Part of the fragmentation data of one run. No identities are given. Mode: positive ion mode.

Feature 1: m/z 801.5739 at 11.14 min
<msms>
<Peak Mz="117.0944" ab="73"/>
<Peak Mz="175.1382" ab="70"/>
<Peak Mz="226.9543" ab="94"/>
<Peak Mz="409.2631" ab="61"/>
<Peak Mz="438.2897" ab="78"/>
<Peak Mz="447.2964" ab="73"/>
<Peak Mz="467.3092" ab="100"/>
<Peak Mz="496.3264" ab="97"/>
<Peak Mz="505.3376" ab="67"/>
<Peak Mz="525.3503" ab="87"/>
<Peak Mz="621.4158" ab="57"/>
<Peak Mz="679.4595" ab="60"/>
<Peak Mz="737.5029" ab="71"/>
<Peak Mz="795.5461" ab="62"/>
</msms>

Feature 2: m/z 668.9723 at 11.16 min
<msms>
<Peak Mz="87.0481" ab="23"/>
<Peak Mz="158.9706" ab="16"/>
<Peak Mz="226.9544" ab="38"/>
<Peak Mz="496.3383" ab="18"/>
<Peak Mz="554.3735" ab="18"/>
<Peak Mz="665.9633" ab="53"/>
<Peak Mz="666.2104" ab="100"/>
<Peak Mz="666.4602" ab="78"/>
<Peak Mz="666.7126" ab="58"/>
<Peak Mz="666.7745" ab="26"/>
<Peak Mz="666.9526" ab="39"/>
<Peak Mz="667.1104" ab="27"/>
<Peak Mz="667.2064" ab="15"/>
<Peak Mz="667.4477" ab="36"/>
</msms>

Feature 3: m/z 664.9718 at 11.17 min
<msms>
<Peak Mz="87.0487" ab="61"/>
<Peak Mz="117.0958" ab="35"/>
<Peak Mz="158.9680" ab="41"/>
<Peak Mz="175.1384" ab="37"/>
<Peak Mz="226.9547" ab="100"/>
<Peak Mz="389.2591" ab="32"/>
<Peak Mz="409.2698" ab="33"/>
<Peak Mz="447.2980" ab="36"/>
<Peak Mz="467.3184" ab="38"/>
<Peak Mz="496.3343" ab="29"/>
<Peak Mz="562.3763" ab="29"/>
<Peak Mz="583.3916" ab="36"/>
<Peak Mz="612.4156" ab="29"/>
<Peak Mz="663.4504" ab="34"/>
</msms>

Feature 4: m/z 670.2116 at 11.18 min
<msms>
<Peak Mz="87.0480" ab="12"/>
<Peak Mz="226.9568" ab="12"/>
<Peak Mz="438.2952" ab="8"/>
<Peak Mz="447.2970" ab="12"/>
<Peak Mz="467.3145" ab="10"/>
<Peak Mz="525.3593" ab="10"/>
<Peak Mz="583.3980" ab="9"/>
<Peak Mz="666.4569" ab="7"/>
<Peak Mz="666.7046" ab="16"/>
<Peak Mz="666.7662" ab="12"/>
<Peak Mz="666.9549" ab="15"/>
<Peak Mz="667.1127" ab="18"/>
<Peak Mz="667.4561" ab="11"/>
<Peak Mz="670.2112" ab="100"/>
</msms>

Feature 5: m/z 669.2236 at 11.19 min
<msms>
<Peak Mz="87.0491" ab="15"/>
<Peak Mz="158.9694" ab="21"/>
<Peak Mz="226.9563" ab="46"/>
<Peak Mz="409.2700" ab="13"/>
<Peak Mz="467.3140" ab="14"/>
<Peak Mz="665.9560" ab="43"/>
<Peak Mz="666.2090" ab="100"/>
<Peak Mz="666.4601" ab="85"/>
<Peak Mz="666.7099" ab="50"/>
<Peak Mz="666.7817" ab="27"/>
<Peak Mz="666.9603" ab="34"/>
<Peak Mz="667.1066" ab="25"/>
<Peak Mz="667.2087" ab="14"/>
<Peak Mz="667.4520" ab="13"/>
</msms>

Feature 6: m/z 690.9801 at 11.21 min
<msms>
<Peak Mz="117.0950" ab="50"/>
<Peak Mz="216.9275" ab="57"/>
<Peak Mz="226.9555" ab="58"/>
<Peak Mz="380.2474" ab="56"/>
<Peak Mz="409.2679" ab="71"/>
<Peak Mz="467.3155" ab="62"/>
<Peak Mz="525.3560" ab="77"/>
<Peak Mz="687.4686" ab="100"/>
<Peak Mz="687.8041" ab="50"/>
<Peak Mz="687.9681" ab="78"/>
<Peak Mz="688.2227" ab="94"/>
<Peak Mz="688.4765" ab="83"/>
<Peak Mz="688.7178" ab="54"/>
<Peak Mz="689.4483" ab="82"/>
</msms>

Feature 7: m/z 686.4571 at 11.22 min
<msms>
<Peak Mz="87.0498" ab="23"/>
<Peak Mz="117.0952" ab="16"/>
<Peak Mz="157.1242" ab="12"/>
<Peak Mz="175.1377" ab="23"/>
<Peak Mz="216.9271" ab="12"/>
<Peak Mz="233.1774" ab="12"/>
<Peak Mz="402.2595" ab="14"/>
<Peak Mz="447.3008" ab="11"/>
<Peak Mz="554.3625" ab="14"/>
<Peak Mz="669.9614" ab="11"/>
<Peak Mz="670.4552" ab="20"/>
<Peak Mz="683.4520" ab="12"/>
<Peak Mz="684.4680" ab="13"/>
<Peak Mz="686.4594" ab="100"/>
</msms>

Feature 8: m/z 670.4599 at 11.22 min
<msms>
<Peak Mz="226.9550" ab="7"/>
<Peak Mz="389.2552" ab="7"/>
<Peak Mz="431.2817" ab="8"/>
<Peak Mz="438.2901" ab="8"/>
<Peak Mz="446.2885" ab="8"/>
<Peak Mz="467.3104" ab="10"/>
<Peak Mz="496.3330" ab="10"/>
<Peak Mz="504.3362" ab="8"/>
<Peak Mz="583.3912" ab="10"/>
<Peak Mz="621.4230" ab="8"/>
<Peak Mz="666.9617" ab="8"/>
<Peak Mz="667.2105" ab="9"/>
<Peak Mz="667.4428" ab="11"/>
<Peak Mz="670.4561" ab="100"/>
</msms>

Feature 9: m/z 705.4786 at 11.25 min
<msms>
<Peak Mz="87.0478" ab="46"/>
<Peak Mz="117.0961" ab="26"/>
<Peak Mz="158.9673" ab="29"/>
<Peak Mz="203.1297" ab="21"/>
<Peak Mz="226.9552" ab="96"/>
<Peak Mz="233.1775" ab="25"/>
<Peak Mz="525.3519" ab="21"/>
<Peak Mz="702.4758" ab="29"/>
<Peak Mz="702.7288" ab="66"/>
<Peak Mz="702.9796" ab="93"/>
<Peak Mz="703.2287" ab="100"/>
<Peak Mz="703.4809" ab="79"/>
<Peak Mz="703.7296" ab="35"/>
<Peak Mz="703.9717" ab="24"/>
</msms>

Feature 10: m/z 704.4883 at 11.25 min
<msms>
<Peak Mz="87.0479" ab="39"/>
<Peak Mz="117.0958" ab="21"/>
<Peak Mz="157.1269" ab="15"/>
<Peak Mz="158.9699" ab="17"/>
<Peak Mz="175.1363" ab="19"/>
<Peak Mz="226.9537" ab="85"/>
<Peak Mz="380.2457" ab="15"/>
<Peak Mz="438.2862" ab="20"/>
<Peak Mz="438.7932" ab="14"/>
<Peak Mz="554.3671" ab="15"/>
<Peak Mz="679.4586" ab="21"/>
<Peak Mz="702.4765" ab="17"/>
<Peak Mz="702.7313" ab="40"/>
<Peak Mz="702.9759" ab="100"/>
</msms>

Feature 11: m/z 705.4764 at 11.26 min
<msms>
<Peak Mz="87.0488" ab="41"/>
<Peak Mz="117.0955" ab="16"/>
<Peak Mz="226.9562" ab="45"/>
<Peak Mz="233.1793" ab="14"/>
<Peak Mz="438.2867" ab="10"/>
<Peak Mz="467.3082" ab="11"/>
<Peak Mz="475.2906" ab="10"/>
<Peak Mz="525.3533" ab="16"/>
<Peak Mz="702.7366" ab="22"/>
<Peak Mz="702.9787" ab="40"/>
<Peak Mz="703.2318" ab="60"/>
<Peak Mz="703.4813" ab="40"/>
<Peak Mz="703.7334" ab="12"/>
<Peak Mz="705.4691" ab="100"/>
</msms>

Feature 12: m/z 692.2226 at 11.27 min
<msms>
<Peak Mz="226.9565" ab="27"/>
<Peak Mz="371.2410" ab="14"/>
<Peak Mz="380.2512" ab="14"/>
<Peak Mz="380.7522" ab="13"/>
<Peak Mz="438.2934" ab="19"/>
<Peak Mz="447.2963" ab="14"/>
<Peak Mz="467.3151" ab="15"/>
<Peak Mz="496.3394" ab="20"/>
<Peak Mz="505.3372" ab="12"/>
<Peak Mz="525.3511" ab="21"/>
<Peak Mz="583.3935" ab="17"/>
<Peak Mz="612.4177" ab="15"/>
<Peak Mz="689.4498" ab="31"/>
<Peak Mz="692.2205" ab="100"/>
</msms>

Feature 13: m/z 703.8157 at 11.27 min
<msms>
<Peak Mz="87.0487" ab="61"/>
<Peak Mz="117.0942" ab="23"/>
<Peak Mz="158.9678" ab="16"/>
<Peak Mz="175.1375" ab="23"/>
<Peak Mz="186.1283" ab="22"/>
<Peak Mz="226.9549" ab="100"/>
<Peak Mz="233.1768" ab="18"/>
<Peak Mz="409.2695" ab="18"/>
<Peak Mz="417.2501" ab="22"/>
<Peak Mz="438.2914" ab="19"/>
<Peak Mz="447.2924" ab="17"/>
<Peak Mz="467.3111" ab="16"/>
<Peak Mz="496.3310" ab="25"/>
<Peak Mz="679.4590" ab="14"/>
</msms>

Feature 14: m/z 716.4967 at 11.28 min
<msms>
<Peak Mz="117.0956" ab="31"/>
<Peak Mz="158.9680" ab="18"/>
<Peak Mz="175.1354" ab="23"/>
<Peak Mz="226.9565" ab="17"/>
<Peak Mz="447.2951" ab="23"/>
<Peak Mz="649.4341" ab="23"/>
<Peak Mz="679.4622" ab="20"/>
<Peak Mz="713.4897" ab="54"/>
<Peak Mz="713.7399" ab="89"/>
<Peak Mz="713.9901" ab="100"/>
<Peak Mz="714.2410" ab="62"/>
<Peak Mz="714.4885" ab="50"/>
<Peak Mz="714.7424" ab="27"/>
<Peak Mz="714.9951" ab="26"/>
</msms>

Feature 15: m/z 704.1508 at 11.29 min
<msms>
<Peak Mz="87.0488" ab="45"/>
<Peak Mz="99.0850" ab="18"/>
<Peak Mz="117.0960" ab="15"/>
<Peak Mz="175.1364" ab="15"/>
<Peak Mz="203.1312" ab="18"/>
<Peak Mz="226.9556" ab="100"/>
<Peak Mz="233.1786" ab="22"/>
<Peak Mz="438.2878" ab="14"/>
<Peak Mz="447.2922" ab="15"/>
<Peak Mz="467.3067" ab="14"/>
<Peak Mz="504.3226" ab="13"/>
<Peak Mz="525.3524" ab="18"/>
<Peak Mz="583.3959" ab="16"/>
<Peak Mz="702.4872" ab="29"/>
</msms>

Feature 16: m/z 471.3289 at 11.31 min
<msms>
<Peak Mz="471.3318" ab="100"/>
</msms>

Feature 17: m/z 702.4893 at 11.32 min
<msms>
<Peak Mz="81.0360" ab="20"/>
<Peak Mz="87.0485" ab="55"/>
<Peak Mz="117.0958" ab="29"/>
<Peak Mz="158.9668" ab="26"/>
<Peak Mz="175.1360" ab="25"/>
<Peak Mz="203.1296" ab="19"/>
<Peak Mz="226.9534" ab="100"/>
<Peak Mz="233.1752" ab="26"/>
<Peak Mz="475.2829" ab="24"/>
<Peak Mz="496.3392" ab="23"/>
<Peak Mz="505.3288" ab="24"/>
<Peak Mz="690.4653" ab="21"/>
<Peak Mz="698.9576" ab="52"/>
<Peak Mz="699.4623" ab="43"/>
</msms>

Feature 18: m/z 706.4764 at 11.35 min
<msms>
<Peak Mz="87.0481" ab="29"/>
<Peak Mz="117.0932" ab="15"/>
<Peak Mz="158.9688" ab="11"/>
<Peak Mz="226.9537" ab="33"/>
<Peak Mz="409.2690" ab="10"/>
<Peak Mz="525.3518" ab="12"/>
<Peak Mz="554.3682" ab="11"/>
<Peak Mz="702.7349" ab="13"/>
<Peak Mz="702.9786" ab="21"/>
<Peak Mz="703.2311" ab="27"/>
<Peak Mz="703.4789" ab="21"/>
<Peak Mz="704.4727" ab="15"/>
<Peak Mz="704.9739" ab="11"/>
<Peak Mz="706.4786" ab="100"/>
</msms>

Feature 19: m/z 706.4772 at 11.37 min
<msms>
<Peak Mz="81.0343" ab="9"/>
<Peak Mz="87.0478" ab="16"/>
<Peak Mz="158.9675" ab="11"/>
<Peak Mz="175.1364" ab="9"/>
<Peak Mz="226.9537" ab="22"/>
<Peak Mz="233.1774" ab="8"/>
<Peak Mz="467.3199" ab="7"/>
<Peak Mz="702.9794" ab="20"/>
<Peak Mz="703.2280" ab="20"/>
<Peak Mz="703.4749" ab="14"/>
<Peak Mz="703.7267" ab="9"/>
<Peak Mz="704.4688" ab="12"/>
<Peak Mz="704.9667" ab="15"/>
<Peak Mz="706.4783" ab="100"/>
</msms>

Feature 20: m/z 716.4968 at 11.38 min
<msms>
<Peak Mz="176.0693" ab="19"/>
<Peak Mz="226.9557" ab="22"/>
<Peak Mz="438.2866" ab="37"/>
<Peak Mz="467.3085" ab="27"/>
<Peak Mz="497.3376" ab="26"/>
<Peak Mz="583.4070" ab="19"/>
<Peak Mz="613.4058" ab="22"/>
<Peak Mz="712.9641" ab="19"/>
<Peak Mz="713.4870" ab="100"/>
<Peak Mz="713.7376" ab="93"/>
<Peak Mz="713.9883" ab="100"/>
<Peak Mz="714.2367" ab="83"/>
<Peak Mz="714.4857" ab="66"/>
<Peak Mz="714.7274" ab="32"/>
</msms>

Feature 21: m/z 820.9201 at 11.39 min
<msms>
<Peak Mz="117.0933" ab="49"/>
<Peak Mz="175.1359" ab="67"/>
<Peak Mz="186.1282" ab="54"/>
<Peak Mz="389.2538" ab="58"/>
<Peak Mz="438.2932" ab="100"/>
<Peak Mz="467.3124" ab="59"/>
<Peak Mz="496.3308" ab="84"/>
<Peak Mz="496.8387" ab="47"/>
<Peak Mz="525.3502" ab="44"/>
<Peak Mz="525.8490" ab="43"/>
<Peak Mz="554.3702" ab="67"/>
<Peak Mz="554.8779" ab="50"/>
<Peak Mz="737.4971" ab="52"/>
<Peak Mz="795.5442" ab="53"/>
</msms>

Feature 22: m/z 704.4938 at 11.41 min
<msms>
<Peak Mz="87.0485" ab="22"/>
<Peak Mz="117.0947" ab="18"/>
<Peak Mz="157.1084" ab="16"/>
<Peak Mz="175.1378" ab="29"/>
<Peak Mz="203.1316" ab="16"/>
<Peak Mz="226.9557" ab="100"/>
<Peak Mz="362.9287" ab="22"/>
<Peak Mz="467.3123" ab="18"/>
<Peak Mz="467.8154" ab="15"/>
<Peak Mz="496.3351" ab="22"/>
<Peak Mz="621.4205" ab="16"/>
<Peak Mz="702.4857" ab="22"/>
<Peak Mz="702.7366" ab="61"/>
<Peak Mz="702.9796" ab="65"/>
</msms>

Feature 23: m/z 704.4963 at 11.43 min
<msms>
<Peak Mz="87.0485" ab="27"/>
<Peak Mz="157.1271" ab="17"/>
<Peak Mz="158.9683" ab="23"/>
<Peak Mz="226.9550" ab="100"/>
<Peak Mz="380.2529" ab="16"/>
<Peak Mz="409.2649" ab="19"/>
<Peak Mz="438.2924" ab="22"/>
<Peak Mz="467.3156" ab="16"/>
<Peak Mz="525.3541" ab="16"/>
<Peak Mz="554.8796" ab="17"/>
<Peak Mz="583.3953" ab="21"/>
<Peak Mz="702.4831" ab="29"/>
<Peak Mz="702.7351" ab="45"/>
<Peak Mz="702.9825" ab="56"/>
</msms>

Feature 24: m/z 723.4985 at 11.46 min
<msms>
<Peak Mz="87.0496" ab="100"/>
<Peak Mz="117.0938" ab="31"/>
<Peak Mz="158.9681" ab="38"/>
<Peak Mz="226.9540" ab="41"/>
<Peak Mz="233.1780" ab="40"/>
<Peak Mz="467.3127" ab="31"/>
<Peak Mz="496.3363" ab="31"/>
<Peak Mz="554.3672" ab="37"/>
<Peak Mz="706.4827" ab="36"/>
<Peak Mz="706.7309" ab="47"/>
<Peak Mz="707.2316" ab="44"/>
<Peak Mz="709.4747" ab="32"/>
<Peak Mz="720.5011" ab="42"/>
<Peak Mz="721.0007" ab="61"/>
</msms>

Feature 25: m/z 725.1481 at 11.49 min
<msms>
<Peak Mz="87.0482" ab="22"/>
<Peak Mz="145.0897" ab="6"/>
<Peak Mz="175.1367" ab="7"/>
<Peak Mz="203.1320" ab="15"/>
<Peak Mz="261.1754" ab="6"/>
<Peak Mz="313.2032" ab="6"/>
<Peak Mz="563.3675" ab="7"/>
<Peak Mz="670.4620" ab="6"/>
<Peak Mz="706.4817" ab="8"/>
<Peak Mz="706.7311" ab="9"/>
<Peak Mz="706.9879" ab="8"/>
<Peak Mz="707.4781" ab="10"/>
<Peak Mz="721.4886" ab="8"/>
<Peak Mz="725.1483" ab="100"/>
</msms>

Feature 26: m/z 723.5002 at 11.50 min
<msms>
<Peak Mz="87.0482" ab="100"/>
<Peak Mz="117.0951" ab="24"/>
<Peak Mz="157.1288" ab="23"/>
<Peak Mz="175.1376" ab="26"/>
<Peak Mz="200.1246" ab="25"/>
<Peak Mz="203.1312" ab="37"/>
<Peak Mz="226.9509" ab="25"/>
<Peak Mz="417.2469" ab="25"/>
<Peak Mz="679.4604" ab="27"/>
<Peak Mz="706.9919" ab="30"/>
<Peak Mz="707.2299" ab="30"/>
<Peak Mz="720.7462" ab="26"/>
<Peak Mz="720.9940" ab="35"/>
<Peak Mz="721.4990" ab="28"/>
</msms>

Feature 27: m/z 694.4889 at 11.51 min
<msms>
<Peak Mz="158.9687" ab="24"/>
<Peak Mz="216.9250" ab="35"/>
<Peak Mz="226.9527" ab="40"/>
<Peak Mz="438.2924" ab="25"/>
<Peak Mz="496.3336" ab="42"/>
<Peak Mz="525.3492" ab="37"/>
<Peak Mz="554.8799" ab="41"/>
<Peak Mz="563.3737" ab="26"/>
<Peak Mz="691.4704" ab="86"/>
<Peak Mz="691.7226" ab="69"/>
<Peak Mz="691.9706" ab="77"/>
<Peak Mz="692.2240" ab="100"/>
<Peak Mz="692.4650" ab="86"/>
<Peak Mz="692.7224" ab="32"/>
</msms>

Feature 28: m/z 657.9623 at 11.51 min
<msms>
<Peak Mz="158.9663" ab="32"/>
<Peak Mz="175.1374" ab="38"/>
<Peak Mz="226.9565" ab="100"/>
<Peak Mz="409.2685" ab="44"/>
<Peak Mz="447.2987" ab="27"/>
<Peak Mz="496.3311" ab="43"/>
<Peak Mz="505.3352" ab="33"/>
<Peak Mz="525.3524" ab="59"/>
<Peak Mz="540.3572" ab="33"/>
<Peak Mz="583.3957" ab="44"/>
<Peak Mz="641.4230" ab="29"/>
<Peak Mz="654.9296" ab="54"/>
<Peak Mz="655.4559" ab="31"/>
<Peak Mz="655.9421" ab="44"/>
</msms>

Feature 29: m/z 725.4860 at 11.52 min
<msms>
<Peak Mz="87.0483" ab="34"/>
<Peak Mz="117.0951" ab="9"/>
<Peak Mz="175.1367" ab="8"/>
<Peak Mz="186.1279" ab="8"/>
<Peak Mz="200.1264" ab="10"/>
<Peak Mz="216.9260" ab="8"/>
<Peak Mz="226.9521" ab="9"/>
<Peak Mz="233.1779" ab="7"/>
<Peak Mz="409.2653" ab="10"/>
<Peak Mz="417.2504" ab="10"/>
<Peak Mz="539.3473" ab="7"/>
<Peak Mz="706.4818" ab="8"/>
<Peak Mz="706.7330" ab="14"/>
<Peak Mz="725.4832" ab="100"/>
</msms>

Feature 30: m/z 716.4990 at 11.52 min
<msms>
<Peak Mz="87.0499" ab="22"/>
<Peak Mz="117.0954" ab="27"/>
<Peak Mz="175.1369" ab="23"/>
<Peak Mz="226.9561" ab="23"/>
<Peak Mz="233.1820" ab="20"/>
<Peak Mz="438.2864" ab="21"/>
<Peak Mz="447.2909" ab="20"/>
<Peak Mz="584.3962" ab="21"/>
<Peak Mz="713.4821" ab="100"/>
<Peak Mz="713.7356" ab="91"/>
<Peak Mz="713.9880" ab="97"/>
<Peak Mz="714.2437" ab="55"/>
<Peak Mz="714.4923" ab="60"/>
<Peak Mz="714.7494" ab="33"/>
</msms>

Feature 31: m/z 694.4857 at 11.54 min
<msms>
<Peak Mz="117.0947" ab="36"/>
<Peak Mz="226.9537" ab="60"/>
<Peak Mz="380.2484" ab="41"/>
<Peak Mz="438.2908" ab="46"/>
<Peak Mz="467.3111" ab="32"/>
<Peak Mz="554.3717" ab="27"/>
<Peak Mz="612.4199" ab="28"/>
<Peak Mz="641.4330" ab="29"/>
<Peak Mz="691.4610" ab="71"/>
<Peak Mz="691.7275" ab="79"/>
<Peak Mz="691.9737" ab="96"/>
<Peak Mz="692.2203" ab="100"/>
<Peak Mz="692.4704" ab="96"/>
<Peak Mz="692.7170" ab="28"/>
</msms>

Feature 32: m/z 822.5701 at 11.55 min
<msms>
<Peak Mz="157.1236" ab="7"/>
<Peak Mz="409.2698" ab="11"/>
<Peak Mz="438.2886" ab="13"/>
<Peak Mz="467.3105" ab="8"/>
<Peak Mz="496.3328" ab="9"/>
<Peak Mz="496.8304" ab="7"/>
<Peak Mz="525.3550" ab="11"/>
<Peak Mz="525.8568" ab="10"/>
<Peak Mz="554.3762" ab="10"/>
<Peak Mz="583.3959" ab="10"/>
<Peak Mz="583.8962" ab="9"/>
<Peak Mz="621.4146" ab="7"/>
<Peak Mz="737.4995" ab="9"/>
<Peak Mz="822.5712" ab="100"/>
</msms>

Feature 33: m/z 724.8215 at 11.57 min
<msms>
<Peak Mz="87.0487" ab="32"/>
<Peak Mz="158.9679" ab="11"/>
<Peak Mz="200.1274" ab="8"/>
<Peak Mz="203.1317" ab="10"/>
<Peak Mz="226.9540" ab="9"/>
<Peak Mz="233.1813" ab="9"/>
<Peak Mz="554.3759" ab="10"/>
<Peak Mz="706.4848" ab="13"/>
<Peak Mz="706.7364" ab="17"/>
<Peak Mz="706.9830" ab="12"/>
<Peak Mz="707.4685" ab="9"/>
<Peak Mz="721.2490" ab="8"/>
<Peak Mz="721.4950" ab="10"/>
<Peak Mz="724.8183" ab="100"/>
</msms>

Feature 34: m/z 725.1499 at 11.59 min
<msms>
<Peak Mz="87.0481" ab="23"/>
<Peak Mz="117.0957" ab="9"/>
<Peak Mz="175.1366" ab="9"/>
<Peak Mz="200.1255" ab="6"/>
<Peak Mz="203.1325" ab="10"/>
<Peak Mz="226.9553" ab="11"/>
<Peak Mz="475.2966" ab="6"/>
<Peak Mz="612.4142" ab="6"/>
<Peak Mz="706.4851" ab="9"/>
<Peak Mz="706.7350" ab="11"/>
<Peak Mz="706.9832" ab="13"/>
<Peak Mz="707.2375" ab="9"/>
<Peak Mz="721.4900" ab="6"/>
<Peak Mz="725.1519" ab="100"/>
</msms>

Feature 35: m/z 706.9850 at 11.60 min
<msms>
<Peak Mz="226.9581" ab="14"/>
<Peak Mz="409.2721" ab="15"/>
<Peak Mz="438.2908" ab="16"/>
<Peak Mz="460.3031" ab="15"/>
<Peak Mz="467.3098" ab="16"/>
<Peak Mz="489.3257" ab="13"/>
<Peak Mz="496.3382" ab="18"/>
<Peak Mz="496.8367" ab="13"/>
<Peak Mz="583.8983" ab="16"/>
<Peak Mz="703.4772" ab="13"/>
<Peak Mz="704.4799" ab="14"/>
<Peak Mz="704.9767" ab="13"/>
<Peak Mz="705.4731" ab="34"/>
<Peak Mz="706.9873" ab="100"/>
</msms>

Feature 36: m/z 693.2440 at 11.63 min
<msms>
<Peak Mz="216.9261" ab="33"/>
<Peak Mz="226.9543" ab="85"/>
<Peak Mz="389.2550" ab="47"/>
<Peak Mz="409.2640" ab="41"/>
<Peak Mz="438.2914" ab="34"/>
<Peak Mz="447.3019" ab="33"/>
<Peak Mz="460.3014" ab="32"/>
<Peak Mz="467.3122" ab="38"/>
<Peak Mz="496.3248" ab="31"/>
<Peak Mz="525.3489" ab="40"/>
<Peak Mz="554.3657" ab="36"/>
<Peak Mz="583.3855" ab="36"/>
<Peak Mz="691.4651" ab="100"/>
<Peak Mz="691.7251" ab="77"/>
</msms>

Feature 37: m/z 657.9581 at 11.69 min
<msms>
<Peak Mz="90.9821" ab="69"/>
<Peak Mz="117.0973" ab="53"/>
<Peak Mz="226.9550" ab="100"/>
<Peak Mz="380.2504" ab="57"/>
<Peak Mz="424.7684" ab="38"/>
<Peak Mz="433.2791" ab="39"/>
<Peak Mz="438.2957" ab="54"/>
<Peak Mz="453.2986" ab="44"/>
<Peak Mz="511.3408" ab="41"/>
<Peak Mz="525.3538" ab="38"/>
<Peak Mz="583.8956" ab="36"/>
<Peak Mz="654.4210" ab="43"/>
<Peak Mz="655.4469" ab="45"/>
<Peak Mz="655.9459" ab="39"/>
</msms>

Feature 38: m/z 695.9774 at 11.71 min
<msms>
<Peak Mz="158.9694" ab="10"/>
<Peak Mz="175.1358" ab="15"/>
<Peak Mz="226.9543" ab="29"/>
<Peak Mz="380.2523" ab="13"/>
<Peak Mz="409.2689" ab="13"/>
<Peak Mz="438.2905" ab="11"/>
<Peak Mz="447.2942" ab="11"/>
<Peak Mz="467.3104" ab="15"/>
<Peak Mz="496.3357" ab="13"/>
<Peak Mz="525.3625" ab="13"/>
<Peak Mz="554.3791" ab="11"/>
<Peak Mz="584.3953" ab="11"/>
<Peak Mz="692.4710" ab="15"/>
<Peak Mz="695.9749" ab="100"/>
</msms>

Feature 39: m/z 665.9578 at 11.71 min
<msms>
<Peak Mz="90.9816" ab="27"/>
<Peak Mz="99.0850" ab="13"/>
<Peak Mz="158.9685" ab="28"/>
<Peak Mz="226.9556" ab="74"/>
<Peak Mz="389.2480" ab="15"/>
<Peak Mz="409.2702" ab="14"/>
<Peak Mz="438.7923" ab="16"/>
<Peak Mz="467.3089" ab="25"/>
<Peak Mz="525.3530" ab="23"/>
<Peak Mz="533.3459" ab="16"/>
<Peak Mz="554.3730" ab="14"/>
<Peak Mz="583.4010" ab="21"/>
<Peak Mz="663.4600" ab="20"/>
<Peak Mz="665.9565" ab="100"/>
</msms>

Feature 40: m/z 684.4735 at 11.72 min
<msms>
<Peak Mz="157.1294" ab="12"/>
<Peak Mz="226.9558" ab="22"/>
<Peak Mz="431.2929" ab="11"/>
<Peak Mz="438.2908" ab="21"/>
<Peak Mz="467.3142" ab="16"/>
<Peak Mz="496.3309" ab="13"/>
<Peak Mz="583.4057" ab="15"/>
<Peak Mz="634.4324" ab="11"/>
<Peak Mz="680.7200" ab="24"/>
<Peak Mz="680.9626" ab="55"/>
<Peak Mz="681.2205" ab="78"/>
<Peak Mz="681.4688" ab="61"/>
<Peak Mz="681.7166" ab="23"/>
<Peak Mz="684.4657" ab="100"/>
</msms>

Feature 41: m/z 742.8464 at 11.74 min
<msms>
<Peak Mz="87.0486" ab="62"/>
<Peak Mz="175.1382" ab="37"/>
<Peak Mz="200.1260" ab="27"/>
<Peak Mz="203.1300" ab="39"/>
<Peak Mz="233.1755" ab="32"/>
<Peak Mz="417.2470" ab="41"/>
<Peak Mz="724.7322" ab="21"/>
<Peak Mz="729.1611" ab="29"/>
<Peak Mz="739.2598" ab="92"/>
<Peak Mz="739.5098" ab="100"/>
<Peak Mz="739.7615" ab="57"/>
<Peak Mz="740.0086" ab="44"/>
<Peak Mz="740.4958" ab="34"/>
<Peak Mz="740.8474" ab="26"/>
</msms>

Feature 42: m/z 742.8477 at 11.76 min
<msms>
<Peak Mz="87.0469" ab="74"/>
<Peak Mz="117.0947" ab="36"/>
<Peak Mz="175.1367" ab="41"/>
<Peak Mz="200.1255" ab="41"/>
<Peak Mz="203.1306" ab="51"/>
<Peak Mz="226.9560" ab="30"/>
<Peak Mz="229.1465" ab="43"/>
<Peak Mz="724.7457" ab="27"/>
<Peak Mz="739.2595" ab="73"/>
<Peak Mz="739.5122" ab="94"/>
<Peak Mz="739.7549" ab="100"/>
<Peak Mz="740.0070" ab="48"/>
<Peak Mz="740.2534" ab="47"/>
<Peak Mz="740.5204" ab="31"/>
</msms>

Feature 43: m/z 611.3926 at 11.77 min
<msms>
<Peak Mz="87.0488" ab="6"/>
<Peak Mz="135.0081" ab="5"/>
<Peak Mz="200.9593" ab="9"/>
<Peak Mz="362.8261" ab="6"/>
<Peak Mz="402.8215" ab="6"/>
<Peak Mz="588.4016" ab="6"/>
<Peak Mz="588.8934" ab="7"/>
<Peak Mz="611.3947" ab="100"/>
</msms>

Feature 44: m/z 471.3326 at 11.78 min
<msms>
<Peak Mz="135.0071" ab="4"/>
<Peak Mz="471.3325" ab="100"/>
</msms>

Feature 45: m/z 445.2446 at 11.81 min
<msms>
<Peak Mz="90.9827" ab="5"/>
<Peak Mz="175.0380" ab="8"/>
<Peak Mz="176.0710" ab="11"/>
<Peak Mz="341.1946" ab="12"/>
<Peak Mz="399.2377" ab="28"/>
<Peak Mz="400.2406" ab="4"/>
<Peak Mz="443.3064" ab="15"/>
<Peak Mz="443.3348" ab="14"/>
<Peak Mz="445.2461" ab="100"/>
</msms>

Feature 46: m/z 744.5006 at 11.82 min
<msms>
<Peak Mz="87.0495" ab="24"/>
<Peak Mz="99.0847" ab="8"/>
<Peak Mz="115.0782" ab="7"/>
<Peak Mz="117.0951" ab="11"/>
<Peak Mz="175.1390" ab="9"/>
<Peak Mz="200.1267" ab="7"/>
<Peak Mz="203.1332" ab="13"/>
<Peak Mz="417.2501" ab="7"/>
<Peak Mz="475.2889" ab="7"/>
<Peak Mz="496.3323" ab="7"/>
<Peak Mz="728.5016" ab="6"/>
<Peak Mz="742.5097" ab="14"/>
<Peak Mz="742.7726" ab="8"/>
<Peak Mz="744.5022" ab="100"/>
</msms>

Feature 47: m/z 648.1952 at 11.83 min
<msms>
<Peak Mz="158.9674" ab="9"/>
<Peak Mz="226.9557" ab="8"/>
<Peak Mz="342.2268" ab="6"/>
<Peak Mz="467.3132" ab="5"/>
<Peak Mz="518.3528" ab="4"/>
<Peak Mz="646.4324" ab="18"/>
<Peak Mz="648.1974" ab="100"/>
</msms>

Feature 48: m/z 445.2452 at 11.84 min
<msms>
<Peak Mz="175.0408" ab="6"/>
<Peak Mz="226.9592" ab="5"/>
<Peak Mz="318.0628" ab="7"/>
<Peak Mz="399.2384" ab="26"/>
<Peak Mz="400.2430" ab="9"/>
<Peak Mz="443.2997" ab="12"/>
<Peak Mz="443.3390" ab="31"/>
<Peak Mz="445.2449" ab="100"/>
</msms>

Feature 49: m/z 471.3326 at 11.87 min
<msms>
<Peak Mz="469.3233" ab="5"/>
<Peak Mz="471.3332" ab="100"/>
</msms>

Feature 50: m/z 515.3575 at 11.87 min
<msms>
<Peak Mz="90.9804" ab="5"/>
<Peak Mz="158.9702" ab="4"/>
<Peak Mz="175.0378" ab="12"/>
<Peak Mz="176.0692" ab="11"/>
<Peak Mz="318.0742" ab="5"/>
<Peak Mz="469.3175" ab="9"/>
<Peak Mz="513.3717" ab="4"/>
<Peak Mz="515.3565" ab="100"/>
</msms>

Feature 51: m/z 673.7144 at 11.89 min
<msms>
<Peak Mz="87.0483" ab="19"/>
<Peak Mz="158.9702" ab="12"/>
<Peak Mz="380.2478" ab="10"/>
<Peak Mz="496.3321" ab="12"/>
<Peak Mz="554.3806" ab="9"/>
<Peak Mz="598.4088" ab="9"/>
<Peak Mz="669.9381" ab="12"/>
<Peak Mz="670.2109" ab="11"/>
<Peak Mz="670.4338" ab="30"/>
<Peak Mz="670.7037" ab="9"/>
<Peak Mz="670.7928" ab="19"/>
<Peak Mz="671.1229" ab="22"/>
<Peak Mz="671.4500" ab="21"/>
<Peak Mz="673.7098" ab="100"/>
</msms>

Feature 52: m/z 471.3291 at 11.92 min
<msms>
<Peak Mz="90.9794" ab="4"/>
<Peak Mz="135.0050" ab="4"/>
<Peak Mz="425.3221" ab="4"/>
<Peak Mz="469.3127" ab="4"/>
<Peak Mz="471.3287" ab="100"/>
</msms>

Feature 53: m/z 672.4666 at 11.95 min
<msms>
<Peak Mz="87.0487" ab="13"/>
<Peak Mz="158.9656" ab="9"/>
<Peak Mz="226.9553" ab="15"/>
<Peak Mz="380.2479" ab="13"/>
<Peak Mz="409.2689" ab="8"/>
<Peak Mz="467.3045" ab="11"/>
<Peak Mz="554.3870" ab="8"/>
<Peak Mz="669.4310" ab="100"/>
<Peak Mz="669.9302" ab="72"/>
<Peak Mz="670.2053" ab="24"/>
<Peak Mz="670.4407" ab="50"/>
<Peak Mz="670.7142" ab="17"/>
<Peak Mz="670.7856" ab="22"/>
<Peak Mz="670.9327" ab="22"/>
</msms>

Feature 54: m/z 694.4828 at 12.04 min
<msms>
<Peak Mz="175.1354" ab="21"/>
<Peak Mz="226.9554" ab="46"/>
<Peak Mz="391.2369" ab="18"/>
<Peak Mz="467.3044" ab="23"/>
<Peak Mz="496.3387" ab="20"/>
<Peak Mz="525.3527" ab="16"/>
<Peak Mz="555.3683" ab="21"/>
<Peak Mz="621.4260" ab="17"/>
<Peak Mz="680.4548" ab="16"/>
<Peak Mz="691.4688" ab="100"/>
<Peak Mz="691.7223" ab="59"/>
<Peak Mz="691.9739" ab="55"/>
<Peak Mz="692.2267" ab="29"/>
<Peak Mz="692.4665" ab="50"/>
</msms>

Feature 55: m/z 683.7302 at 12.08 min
<msms>
<Peak Mz="117.0957" ab="14"/>
<Peak Mz="158.9677" ab="16"/>
<Peak Mz="186.1256" ab="13"/>
<Peak Mz="226.9539" ab="14"/>
<Peak Mz="409.2666" ab="17"/>
<Peak Mz="467.3080" ab="14"/>
<Peak Mz="475.3090" ab="13"/>
<Peak Mz="505.3391" ab="17"/>
<Peak Mz="680.4673" ab="60"/>
<Peak Mz="680.7200" ab="100"/>
<Peak Mz="680.9738" ab="79"/>
<Peak Mz="681.1519" ab="18"/>
<Peak Mz="681.2154" ab="33"/>
<Peak Mz="681.4636" ab="24"/>
</msms>

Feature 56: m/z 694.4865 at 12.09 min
<msms>
<Peak Mz="158.9673" ab="39"/>
<Peak Mz="216.9273" ab="32"/>
<Peak Mz="226.9532" ab="55"/>
<Peak Mz="389.2514" ab="20"/>
<Peak Mz="409.2690" ab="27"/>
<Peak Mz="438.2817" ab="21"/>
<Peak Mz="447.2938" ab="26"/>
<Peak Mz="496.3322" ab="20"/>
<Peak Mz="670.4758" ab="26"/>
<Peak Mz="691.4700" ab="100"/>
<Peak Mz="691.7247" ab="75"/>
<Peak Mz="691.9712" ab="73"/>
<Peak Mz="692.2218" ab="53"/>
<Peak Mz="692.4654" ab="28"/>
</msms>

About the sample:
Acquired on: impact
Run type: blank
Method: LC-MS C18 positive ESI, maXis Impact
MassIVE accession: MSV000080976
